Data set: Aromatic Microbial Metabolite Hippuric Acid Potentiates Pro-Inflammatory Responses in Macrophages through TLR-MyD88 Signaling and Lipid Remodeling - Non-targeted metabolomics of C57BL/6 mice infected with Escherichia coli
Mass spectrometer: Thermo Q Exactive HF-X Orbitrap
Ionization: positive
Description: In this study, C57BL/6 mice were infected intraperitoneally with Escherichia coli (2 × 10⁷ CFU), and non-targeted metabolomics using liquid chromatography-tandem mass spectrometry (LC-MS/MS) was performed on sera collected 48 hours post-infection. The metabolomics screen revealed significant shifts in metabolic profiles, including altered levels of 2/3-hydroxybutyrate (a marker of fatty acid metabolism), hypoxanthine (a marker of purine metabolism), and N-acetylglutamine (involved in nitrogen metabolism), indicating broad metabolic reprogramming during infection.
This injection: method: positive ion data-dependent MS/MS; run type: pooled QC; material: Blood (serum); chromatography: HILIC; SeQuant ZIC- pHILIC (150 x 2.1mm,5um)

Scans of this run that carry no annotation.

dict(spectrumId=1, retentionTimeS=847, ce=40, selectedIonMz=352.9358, productMz=np.array([98.9845, 158.9611, 176.9717]), y=np.array([14, 47, 100]))

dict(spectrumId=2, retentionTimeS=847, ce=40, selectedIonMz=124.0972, productMz=np.array([83.0605, 88.8858, 88.9968, 100.0467, 107.0106]), y=np.array([100, 58, 63, 75, 68]))

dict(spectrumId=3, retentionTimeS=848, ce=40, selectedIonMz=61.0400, productMz=np.array([61.0400]), y=np.array([100]))

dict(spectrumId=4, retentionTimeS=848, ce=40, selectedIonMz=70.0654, productMz=np.array([68.0498, 70.0654]), y=np.array([2, 100]))

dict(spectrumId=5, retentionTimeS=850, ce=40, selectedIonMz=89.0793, productMz=np.array([71.0685, 72.0446, 86.0708, 89.0792]), y=np.array([30, 20, 5, 100]))

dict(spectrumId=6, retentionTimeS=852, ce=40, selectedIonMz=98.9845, productMz=np.array([51.9159, 81.0451, 82.0295, 82.0654, 91.0774, 98.9845]), y=np.array([2, 2, 2, 6, 2, 100]))

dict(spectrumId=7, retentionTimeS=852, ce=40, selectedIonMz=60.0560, productMz=np.array([60.0449, 60.0559, 60.0640, 60.0811]), y=np.array([31, 100, 28, 32]))

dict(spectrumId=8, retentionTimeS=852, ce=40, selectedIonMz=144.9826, productMz=np.array([58.8345, 69.6774, 71.2327, 72.6099, 86.0605, 99.3817, 121.9666]), y=np.array([32, 34, 34, 31, 44, 34, 100]))

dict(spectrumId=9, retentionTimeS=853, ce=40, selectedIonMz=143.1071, productMz=np.array([50.6694, 50.7357, 57.1741, 78.7765, 93.0415, 100.0378, 119.2565]), y=np.array([92, 92, 83, 90, 93, 100, 84]))

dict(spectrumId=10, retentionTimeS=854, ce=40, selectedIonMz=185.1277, productMz=np.array([64.0504, 75.0758, 77.0915, 104.0878, 120.0951, 122.0847, 138.1057, 167.1040, 167.1176, 185.1277]), y=np.array([47, 100, 6, 2, 5, 42, 20, 14, 2, 87]))

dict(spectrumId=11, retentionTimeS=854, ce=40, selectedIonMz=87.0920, productMz=np.array([65.1562, 70.0653, 87.0920]), y=np.array([10, 100, 27]))

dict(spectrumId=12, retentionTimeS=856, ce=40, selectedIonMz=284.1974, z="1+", productMz=np.array([65.2144, 70.6096, 129.3899, 226.2867, 239.1406]), y=np.array([38, 36, 32, 100, 95]))

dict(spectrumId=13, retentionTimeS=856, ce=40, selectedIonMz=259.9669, productMz=np.array([97.0885, 200.9300, 218.9396, 236.9220, 236.9509, 242.1184]), y=np.array([1, 3, 10, 2, 100, 2]))

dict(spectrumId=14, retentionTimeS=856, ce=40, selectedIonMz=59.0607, productMz=np.array([59.0607]), y=np.array([100]))

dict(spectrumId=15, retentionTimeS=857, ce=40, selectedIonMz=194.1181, productMz=np.array([71.0735, 72.0810, 97.0054, 98.9845, 123.0112, 135.0445, 158.9611, 176.9717, 177.0727, 194.1152]), y=np.array([2, 18, 1, 16, 9, 3, 52, 100, 1, 5]))

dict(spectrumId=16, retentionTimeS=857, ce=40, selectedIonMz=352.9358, productMz=np.array([98.9845, 158.9611, 176.9717]), y=np.array([14, 44, 100]))

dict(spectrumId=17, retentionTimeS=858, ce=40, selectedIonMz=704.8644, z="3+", productMz=np.array([158.9612, 176.9718, 281.6171, 315.2096, 352.9357, 384.0543, 392.8655, 791.4105, 1143.2909, 1911.4434]), y=np.array([20, 100, 3, 4, 53, 4, 4, 4, 5, 4]))

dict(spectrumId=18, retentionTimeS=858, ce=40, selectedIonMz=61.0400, productMz=np.array([52.6846, 61.0399]), y=np.array([1, 100]))

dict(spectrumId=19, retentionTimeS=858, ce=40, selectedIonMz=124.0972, productMz=np.array([75.0079, 83.0605, 97.0555, 97.1263, 121.1153]), y=np.array([87, 99, 100, 85, 82]))

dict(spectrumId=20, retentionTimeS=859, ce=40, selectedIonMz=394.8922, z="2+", productMz=np.array([218.9279, 236.9387, 278.9055, 280.8831, 296.9142, 298.8927, 358.8711, 376.8813, 394.8919, 412.9027]), y=np.array([25, 21, 14, 8, 4, 8, 8, 41, 100, 13]))

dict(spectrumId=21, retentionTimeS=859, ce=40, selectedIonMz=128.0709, productMz=np.array([63.0276, 82.0655, 128.0712]), y=np.array([16, 100, 40]))

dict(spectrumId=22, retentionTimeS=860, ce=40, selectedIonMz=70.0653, productMz=np.array([54.6792, 67.5435, 70.0653]), y=np.array([1, 2, 100]))

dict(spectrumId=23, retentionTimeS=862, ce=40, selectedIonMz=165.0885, productMz=np.array([88.0601, 89.0678, 93.0698, 100.0556, 101.0255, 102.0715, 118.0794, 123.0440, 123.9548, 165.0885]), y=np.array([2, 5, 3, 4, 2, 7, 100, 2, 2, 23]))

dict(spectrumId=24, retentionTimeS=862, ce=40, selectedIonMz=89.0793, productMz=np.array([71.0687, 72.0446, 72.0810, 89.0792]), y=np.array([28, 19, 10, 100]))

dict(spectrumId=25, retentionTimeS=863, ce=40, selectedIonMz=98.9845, productMz=np.array([82.0293, 82.0653, 98.9845]), y=np.array([2, 4, 100]))

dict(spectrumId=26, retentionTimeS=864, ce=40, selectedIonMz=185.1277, productMz=np.array([64.0504, 75.0758, 77.0915, 107.0853, 120.0951, 122.0849, 138.1056, 167.0823, 167.1043, 185.1277]), y=np.array([44, 100, 6, 4, 6, 42, 19, 4, 15, 88]))

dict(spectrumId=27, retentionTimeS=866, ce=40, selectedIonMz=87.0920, productMz=np.array([68.2311, 70.0654, 87.0918]), y=np.array([10, 100, 36]))

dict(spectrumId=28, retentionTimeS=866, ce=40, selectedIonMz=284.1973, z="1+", productMz=np.array([226.2745, 236.9595, 239.1399]), y=np.array([100, 46, 70]))

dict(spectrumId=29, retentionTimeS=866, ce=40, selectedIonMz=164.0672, productMz=np.array([82.0141, 100.0247, 105.0338, 106.0371, 117.0760, 118.0352, 118.0795, 128.1440, 143.9639, 164.0695]), y=np.array([56, 100, 9, 12, 22, 31, 62, 6, 6, 13]))

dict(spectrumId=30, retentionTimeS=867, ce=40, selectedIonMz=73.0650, productMz=np.array([56.0579, 73.0649]), y=np.array([48, 100]))

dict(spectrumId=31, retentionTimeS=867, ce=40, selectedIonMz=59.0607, productMz=np.array([59.0607]), y=np.array([100]))

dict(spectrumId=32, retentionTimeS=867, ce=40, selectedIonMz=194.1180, productMz=np.array([71.0731, 72.0810, 98.9844, 123.0114, 135.0446, 158.9611, 176.9717, 177.0741, 194.1155]), y=np.array([3, 17, 15, 7, 2, 49, 100, 2, 4]))

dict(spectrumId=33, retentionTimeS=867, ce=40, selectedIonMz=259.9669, productMz=np.array([200.9302, 214.1252, 218.9402, 236.9230, 236.9510, 242.1166]), y=np.array([2, 1, 9, 2, 100, 2]))

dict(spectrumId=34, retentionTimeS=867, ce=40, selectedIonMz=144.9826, productMz=np.array([67.0493, 121.9666]), y=np.array([54, 100]))

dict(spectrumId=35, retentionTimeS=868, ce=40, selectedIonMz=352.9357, productMz=np.array([98.9844, 158.9611, 176.9717]), y=np.array([15, 49, 100]))

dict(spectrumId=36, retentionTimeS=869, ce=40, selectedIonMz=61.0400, productMz=np.array([54.6839, 61.0400]), y=np.array([1, 100]))

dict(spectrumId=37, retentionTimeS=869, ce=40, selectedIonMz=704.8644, productMz=np.array([98.9846, 158.9608, 176.9717, 185.0186, 200.8671, 268.0219, 304.2195, 352.9352, 492.6733, 690.5940]), y=np.array([5, 29, 100, 5, 4, 4, 5, 36, 4, 4]))

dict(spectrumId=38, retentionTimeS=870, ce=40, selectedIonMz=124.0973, productMz=np.array([63.0903, 115.9396, 117.8453]), y=np.array([96, 100, 84]))

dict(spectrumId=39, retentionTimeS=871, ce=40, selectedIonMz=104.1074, productMz=np.array([83.3846, 86.0600, 89.2380, 91.4396, 93.0269, 104.1074]), y=np.array([15, 44, 15, 16, 16, 100]))

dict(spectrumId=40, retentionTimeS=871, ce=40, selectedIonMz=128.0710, productMz=np.array([82.0653, 95.1337, 128.0712]), y=np.array([100, 21, 52]))

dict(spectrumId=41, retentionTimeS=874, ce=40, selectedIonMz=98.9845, productMz=np.array([82.0291, 82.0653, 98.9845]), y=np.array([3, 3, 100]))

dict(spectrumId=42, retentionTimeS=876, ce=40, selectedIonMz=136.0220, productMz=np.array([109.0110, 136.0220]), y=np.array([6, 100]))

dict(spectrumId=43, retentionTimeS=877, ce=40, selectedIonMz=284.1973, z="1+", productMz=np.array([54.9102, 230.2057, 239.1401, 267.1350]), y=np.array([42, 43, 100, 44]))

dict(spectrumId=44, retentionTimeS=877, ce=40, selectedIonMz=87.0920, productMz=np.array([70.0653, 87.0920]), y=np.array([100, 30]))

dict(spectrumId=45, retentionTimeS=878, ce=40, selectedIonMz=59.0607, productMz=np.array([55.0156, 59.0607]), y=np.array([1, 100]))

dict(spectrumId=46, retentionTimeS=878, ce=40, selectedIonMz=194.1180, productMz=np.array([71.0733, 72.0810, 98.9844, 123.0114, 135.0442, 147.0800, 158.9611, 176.9717, 194.1156]), y=np.array([3, 19, 16, 8, 4, 1, 49, 100, 5]))

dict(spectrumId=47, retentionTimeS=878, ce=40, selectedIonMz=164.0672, productMz=np.array([82.0139, 100.0246, 106.0372, 117.0753, 118.0352, 118.0794, 126.1144]), y=np.array([50, 100, 13, 9, 25, 35, 5]))

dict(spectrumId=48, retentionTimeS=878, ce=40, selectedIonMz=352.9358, productMz=np.array([98.9844, 158.9611, 176.9716, 352.9341]), y=np.array([15, 47, 100, 1]))

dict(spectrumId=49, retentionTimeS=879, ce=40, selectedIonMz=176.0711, productMz=np.array([78.9946, 97.0053, 98.9845, 130.0654, 149.0239, 158.0605, 158.9612, 176.0713]), y=np.array([1, 3, 31, 3, 2, 2, 100, 10]))

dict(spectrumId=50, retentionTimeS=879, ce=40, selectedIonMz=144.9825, productMz=np.array([67.9463, 99.6858, 109.4424, 109.5285, 121.9664]), y=np.array([31, 30, 31, 29, 100]))

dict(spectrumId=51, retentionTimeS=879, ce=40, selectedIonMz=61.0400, productMz=np.array([61.0400]), y=np.array([100]))

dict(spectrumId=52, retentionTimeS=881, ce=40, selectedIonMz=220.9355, productMz=np.array([174.8410, 202.9253, 206.1625, 220.9356]), y=np.array([12, 100, 31, 60]))

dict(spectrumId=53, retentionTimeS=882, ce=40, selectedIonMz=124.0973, productMz=np.array([96.0446, 101.0258]), y=np.array([71, 100]))

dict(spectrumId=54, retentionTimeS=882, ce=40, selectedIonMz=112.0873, productMz=np.array([70.0657, 71.0692, 95.0610, 112.0877]), y=np.array([40, 29, 100, 50]))

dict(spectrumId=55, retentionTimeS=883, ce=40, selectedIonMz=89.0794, productMz=np.array([55.9315, 71.0687, 72.0446, 72.0810, 89.0792]), y=np.array([5, 35, 25, 9, 100]))

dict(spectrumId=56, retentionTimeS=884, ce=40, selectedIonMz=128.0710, productMz=np.array([55.9815, 77.8933, 82.0653, 128.0710]), y=np.array([24, 24, 100, 85]))

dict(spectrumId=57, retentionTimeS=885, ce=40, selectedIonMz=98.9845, productMz=np.array([62.9519, 72.0515, 73.0022, 82.0290, 93.0220, 98.9845]), y=np.array([2, 2, 2, 4, 2, 100]))

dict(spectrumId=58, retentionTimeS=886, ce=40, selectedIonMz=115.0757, productMz=np.array([69.0700, 70.0652, 72.0808, 98.0602]), y=np.array([27, 25, 100, 28]))

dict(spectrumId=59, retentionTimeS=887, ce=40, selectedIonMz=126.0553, productMz=np.array([108.0451, 126.0557]), y=np.array([11, 100]))

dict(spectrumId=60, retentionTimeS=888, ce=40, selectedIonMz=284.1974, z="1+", productMz=np.array([154.9097, 226.2795, 239.1395]), y=np.array([33, 100, 64]))

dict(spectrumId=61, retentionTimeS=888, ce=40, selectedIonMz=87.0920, productMz=np.array([51.0071, 70.0654, 87.0918]), y=np.array([7, 100, 26]))

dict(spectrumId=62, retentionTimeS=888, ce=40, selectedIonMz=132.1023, productMz=np.array([88.0760]), y=np.array([100]))

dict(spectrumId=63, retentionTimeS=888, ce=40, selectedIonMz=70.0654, productMz=np.array([60.0767, 70.0654]), y=np.array([4, 100]))

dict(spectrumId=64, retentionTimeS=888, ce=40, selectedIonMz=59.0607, productMz=np.array([59.0607]), y=np.array([100]))

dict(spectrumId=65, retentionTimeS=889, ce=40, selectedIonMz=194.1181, productMz=np.array([71.0733, 72.0810, 84.0810, 98.9845, 123.0113, 135.0443, 158.9611, 176.9718, 194.1154]), y=np.array([3, 20, 1, 18, 8, 2, 52, 100, 4]))

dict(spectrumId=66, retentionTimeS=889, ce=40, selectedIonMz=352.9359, productMz=np.array([97.0053, 98.9845, 158.9612, 176.9718]), y=np.array([1, 15, 47, 100]))

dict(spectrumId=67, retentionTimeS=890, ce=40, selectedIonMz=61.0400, productMz=np.array([56.1654, 56.2026, 61.0400]), y=np.array([1, 1, 100]))

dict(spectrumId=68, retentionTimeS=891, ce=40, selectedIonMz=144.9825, productMz=np.array([58.6061, 65.5752, 87.2481, 121.9669]), y=np.array([44, 54, 44, 100]))

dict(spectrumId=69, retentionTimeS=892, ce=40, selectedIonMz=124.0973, productMz=np.array([112.0393]), y=np.array([100]))

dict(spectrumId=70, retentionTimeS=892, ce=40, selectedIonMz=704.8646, productMz=np.array([98.9843, 158.9611, 176.9717, 304.2287, 352.9359, 538.9897]), y=np.array([9, 30, 100, 7, 42, 5]))

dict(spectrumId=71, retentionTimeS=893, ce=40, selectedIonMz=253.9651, productMz=np.array([101.1300, 176.9623, 218.9278, 236.9382]), y=np.array([3, 6, 20, 100]))

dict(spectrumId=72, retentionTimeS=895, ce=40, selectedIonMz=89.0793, productMz=np.array([71.0687, 72.0447, 72.0810, 89.0793]), y=np.array([30, 19, 11, 100]))

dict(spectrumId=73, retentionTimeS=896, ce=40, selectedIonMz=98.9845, productMz=np.array([80.9742, 82.0289, 82.0655, 98.9846]), y=np.array([3, 4, 4, 100]))

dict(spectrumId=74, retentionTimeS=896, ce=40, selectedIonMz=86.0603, productMz=np.array([58.0654, 86.0603]), y=np.array([7, 100]))

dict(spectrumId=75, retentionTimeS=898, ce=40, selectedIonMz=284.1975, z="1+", productMz=np.array([51.9326, 74.9637, 193.1346, 226.2869, 239.1400, 260.9568]), y=np.array([41, 39, 80, 100, 85, 50]))

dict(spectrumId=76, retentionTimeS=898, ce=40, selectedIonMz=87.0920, productMz=np.array([50.6542, 52.5100, 64.2089, 70.0655, 87.0920]), y=np.array([6, 7, 7, 100, 25]))

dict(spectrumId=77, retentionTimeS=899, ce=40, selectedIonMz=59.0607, productMz=np.array([59.0608]), y=np.array([100]))

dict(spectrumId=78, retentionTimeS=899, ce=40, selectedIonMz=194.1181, productMz=np.array([71.0732, 72.0810, 98.9845, 123.0116, 135.0446, 158.9611, 176.9718, 194.1155]), y=np.array([4, 22, 15, 8, 3, 53, 100, 4]))

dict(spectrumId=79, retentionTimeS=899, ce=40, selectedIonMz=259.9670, productMz=np.array([129.0312, 200.9302, 218.9401, 223.2062, 236.9226, 236.9296, 236.9510]), y=np.array([1, 2, 10, 1, 2, 1, 100]))

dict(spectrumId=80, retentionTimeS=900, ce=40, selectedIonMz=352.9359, productMz=np.array([98.9845, 158.9612, 176.9718]), y=np.array([15, 49, 100]))

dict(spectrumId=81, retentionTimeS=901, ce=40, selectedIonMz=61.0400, productMz=np.array([55.0366, 61.0400]), y=np.array([1, 100]))

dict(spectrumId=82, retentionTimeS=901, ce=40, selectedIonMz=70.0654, productMz=np.array([53.0391, 70.0653]), y=np.array([5, 100]))

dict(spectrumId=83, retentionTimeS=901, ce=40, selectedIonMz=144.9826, productMz=np.array([70.0166, 83.3451, 84.4059, 88.9794, 96.7348, 121.9664, 122.6706]), y=np.array([33, 33, 30, 31, 32, 100, 37]))

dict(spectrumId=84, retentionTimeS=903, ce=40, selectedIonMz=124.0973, productMz=np.array([63.9503, 83.0603, 101.0253]), y=np.array([71, 100, 82]))

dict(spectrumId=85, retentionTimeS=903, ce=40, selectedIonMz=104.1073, productMz=np.array([86.0600, 91.6173, 104.1071]), y=np.array([30, 16, 100]))

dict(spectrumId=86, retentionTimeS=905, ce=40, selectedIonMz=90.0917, productMz=np.array([72.0811, 90.0914]), y=np.array([100, 61]))

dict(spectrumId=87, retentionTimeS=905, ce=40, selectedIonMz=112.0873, productMz=np.array([70.0653, 71.0691, 95.0605, 112.0877]), y=np.array([47, 31, 100, 42]))

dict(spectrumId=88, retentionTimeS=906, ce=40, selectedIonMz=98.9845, productMz=np.array([61.9261, 80.9742, 82.0289, 82.0655, 98.9845]), y=np.array([2, 2, 4, 3, 100]))

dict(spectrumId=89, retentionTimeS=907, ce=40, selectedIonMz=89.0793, productMz=np.array([71.0687, 72.0446, 72.0810, 89.0792]), y=np.array([29, 20, 13, 100]))

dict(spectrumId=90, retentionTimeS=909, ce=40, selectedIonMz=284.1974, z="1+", productMz=np.array([56.9903, 56.9936, 239.1404, 270.7189]), y=np.array([30, 32, 100, 35]))

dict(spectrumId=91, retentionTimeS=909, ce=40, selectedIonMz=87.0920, productMz=np.array([53.5950, 57.1235, 70.0654, 79.6941, 87.0920]), y=np.array([6, 5, 100, 6, 19]))

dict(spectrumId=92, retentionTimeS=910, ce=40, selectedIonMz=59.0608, productMz=np.array([58.9247, 59.0608]), y=np.array([1, 100]))

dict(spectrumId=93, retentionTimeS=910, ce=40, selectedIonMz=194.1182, productMz=np.array([71.0732, 72.0811, 98.9845, 123.0114, 135.0445, 147.0804, 158.9392, 158.9612, 176.9718, 194.1151]), y=np.array([3, 20, 16, 8, 3, 1, 1, 52, 100, 3]))

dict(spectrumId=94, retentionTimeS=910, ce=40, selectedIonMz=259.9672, productMz=np.array([200.9307, 218.9405, 236.9218, 236.9301, 236.9511, 254.9635]), y=np.array([2, 10, 2, 1, 100, 1]))

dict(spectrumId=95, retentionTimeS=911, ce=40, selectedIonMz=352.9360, productMz=np.array([97.0052, 98.9845, 158.9611, 176.9717]), y=np.array([1, 16, 50, 100]))

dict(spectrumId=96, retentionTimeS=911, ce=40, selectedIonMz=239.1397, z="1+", productMz=np.array([149.1161, 166.1428, 167.1272, 180.9300, 194.1373, 198.9384, 213.1321, 216.9519, 222.1314, 234.9623]), y=np.array([2, 3, 2, 2, 14, 12, 4, 40, 3, 100]))

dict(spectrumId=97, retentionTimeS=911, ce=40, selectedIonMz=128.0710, productMz=np.array([51.5274, 82.0654, 128.0713]), y=np.array([23, 100, 56]))

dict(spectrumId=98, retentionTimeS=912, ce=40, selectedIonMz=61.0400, productMz=np.array([50.7830, 50.9128, 51.1860, 52.0532, 53.1461, 53.3694, 55.1211, 56.1159, 57.2312, 61.0400]), y=np.array([1, 1, 1, 1, 1, 1, 1, 1, 1, 100]))

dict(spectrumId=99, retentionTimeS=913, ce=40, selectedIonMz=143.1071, productMz=np.array([50.0971, 65.6771, 89.0931]), y=np.array([71, 75, 100]))

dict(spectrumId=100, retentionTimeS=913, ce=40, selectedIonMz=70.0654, productMz=np.array([55.1559, 57.2447, 70.0654]), y=np.array([3, 4, 100]))
